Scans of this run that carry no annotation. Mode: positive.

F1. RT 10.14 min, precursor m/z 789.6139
picco 184.074: 1000;
picco 786.598: 155;
picco 785.587: 139;
picco 185.077: 128;
picco 787.601: 69;
picco 125.000: 63;
picco 186.080: 31;
picco 86.098: 23

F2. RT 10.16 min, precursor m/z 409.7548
picco 341.180: 1000;
picco 184.077: 563;
picco 124.998: 346;
picco 345.224: 336;
picco 264.267: 314;
picco 363.225: 267;
picco 342.185: 261;
picco 407.178: 239;
picco 337.210: 236;
picco 185.080: 220;
picco 339.228: 211;
picco 409.753: 208;
picco 309.279: 204;
picco 161.002: 173;
picco 81.076: 157;
picco 163.016: 157;
picco 368.858: 154;
picco 332.219: 151;
picco 198.969: 148;
picco 315.215: 145;
picco 349.215: 145;
picco 319.190: 141;
picco 187.080: 135;
picco 345.142: 129;
picco 339.202: 123;
picco 109.103: 120;
picco 178.132: 120;
picco 189.039: 120

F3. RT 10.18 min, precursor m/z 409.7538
picco 341.181: 1000;
picco 184.075: 888;
picco 363.216: 311;
picco 345.209: 291;
picco 264.269: 280;
picco 163.018: 251;
picco 346.217: 196;
picco 203.036: 173;
picco 265.270: 170;
picco 86.096: 164;
picco 331.216: 161;
picco 317.085: 144;
picco 185.078: 138;
picco 195.075: 138;
picco 179.068: 130;
picco 198.967: 127;
picco 338.212: 127;
picco 346.117: 121;
picco 190.994: 118;
picco 199.083: 115;
picco 308.125: 115;
picco 319.197: 115;
picco 118.922: 109;
picco 211.055: 109;
picco 342.184: 109;
picco 279.091: 107;
picco 371.270: 107;
picco 248.134: 104

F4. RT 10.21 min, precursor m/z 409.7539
picco 341.179: 1000;
picco 342.184: 394;
picco 363.222: 294;
picco 184.075: 247;
picco 86.099: 198;
picco 125.003: 193;
picco 345.214: 177;
picco 337.204: 124;
picco 338.206: 104;
picco 364.225: 98;
picco 239.992: 85;
picco 155.052: 80;
picco 123.120: 76;
picco 105.012: 75;
picco 264.266: 72;
picco 319.191: 72;
picco 123.044: 68;
picco 269.088: 67;
picco 190.993: 65;
picco 335.171: 63;
picco 136.932: 62;
picco 251.093: 62;
picco 363.146: 62;
picco 257.088: 60;
picco 353.268: 60;
picco 191.054: 59;
picco 339.227: 59;
picco 268.253: 57

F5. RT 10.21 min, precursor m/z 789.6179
picco 184.074: 1000;
picco 786.600: 165;
picco 785.588: 132;
picco 185.078: 128;
picco 125.001: 101;
picco 787.601: 69;
picco 186.079: 39;
picco 86.097: 35;
picco 787.666: 26

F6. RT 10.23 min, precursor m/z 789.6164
picco 184.074: 1000;
picco 786.597: 153;
picco 785.587: 125;
picco 185.077: 115;
picco 125.000: 72;
picco 787.601: 67;
picco 86.098: 26;
picco 186.079: 25

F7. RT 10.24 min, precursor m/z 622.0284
picco 622.030: 1000;
picco 540.001: 111;
picco 245.935: 66;
picco 393.967: 63;
picco 247.934: 50;
picco 228.910: 49;
picco 226.914: 46;
picco 455.990: 45;
picco 287.946: 45;
picco 541.006: 43;
picco 413.980: 42;
picco 254.926: 40;
picco 411.983: 34;
picco 285.953: 27;
picco 244.924: 26;
picco 248.916: 26;
picco 331.956: 26;
picco 184.078: 23;
picco 234.916: 23;
picco 241.948: 22;
picco 229.919: 21;
picco 599.252: 20;
picco 290.936: 19;
picco 524.213: 19;
picco 269.940: 19;
picco 351.948: 19;
picco 227.995: 18;
picco 249.929: 18

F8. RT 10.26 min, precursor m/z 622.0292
picco 622.030: 1000;
picco 540.004: 110;
picco 477.990: 86;
picco 269.943: 76;
picco 351.961: 51;
picco 184.075: 44;
picco 329.962: 34;
picco 558.011: 34;
picco 290.927: 34;
picco 225.930: 30;
picco 228.911: 30;
picco 287.948: 30;
picco 490.375: 29;
picco 248.921: 28;
picco 246.924: 28;
picco 244.927: 25;
picco 331.964: 24;
picco 264.278: 24;
picco 558.890: 24;
picco 393.970: 23;
picco 430.273: 23;
picco 431.246: 23;
picco 458.731: 23;
picco 475.991: 23;
picco 542.027: 23;
picco 104.113: 22;
picco 167.937: 22;
picco 97.067: 22

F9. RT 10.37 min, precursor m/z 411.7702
picco 345.209: 1000;
picco 337.206: 991;
picco 341.180: 828;
picco 363.216: 483;
picco 164.022: 354;
picco 411.769: 332;
picco 380.283: 293;
picco 163.013: 289;
picco 86.097: 284;
picco 125.002: 284;
picco 371.257: 259;
picco 349.198: 250;
picco 343.196: 224;
picco 303.214: 211;
picco 319.201: 194;
picco 339.223: 185;
picco 179.071: 172;
picco 357.229: 172;
picco 381.228: 172;
picco 213.084: 168;
picco 223.064: 168;
picco 181.025: 164;
picco 314.207: 164;
picco 382.730: 164;
picco 409.762: 164;
picco 95.087: 159;
picco 133.083: 159;
picco 179.148: 155

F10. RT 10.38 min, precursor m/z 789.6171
picco 184.074: 1000;
picco 786.598: 189;
picco 785.588: 152;
picco 185.078: 115;
picco 787.604: 95;
picco 125.000: 51;
picco 86.097: 28

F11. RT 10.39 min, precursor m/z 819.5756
picco 184.074: 1000;
picco 185.078: 191;
picco 819.581: 102;
picco 125.002: 96;
picco 815.684: 88;
picco 816.701: 62;
picco 817.687: 35;
picco 146.980: 32;
picco 478.326: 30;
picco 502.331: 28;
picco 815.614: 26;
picco 802.553: 25;
picco 86.096: 21

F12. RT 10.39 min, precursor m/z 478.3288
picco 251.047: 1000;
picco 363.179: 439;
picco 419.247: 329;
picco 187.111: 281;
picco 434.304: 268;
picco 349.194: 262;
picco 364.175: 262;
picco 269.142: 250;
picco 137.008: 244;
picco 389.739: 238;
picco 397.283: 238;
picco 418.231: 232;
picco 299.063: 213;
picco 353.121: 207;
picco 307.105: 201;
picco 325.956: 183;
picco 367.190: 183;
picco 197.189: 177;
picco 125.062: 171;
picco 293.166: 171;
picco 313.173: 165;
picco 360.334: 165;
picco 419.205: 165;
picco 336.301: 158;
picco 377.198: 158;
picco 463.117: 158;
picco 475.344: 158;
picco 133.964: 152

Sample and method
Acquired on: maXis 4G
Run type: blank
Title: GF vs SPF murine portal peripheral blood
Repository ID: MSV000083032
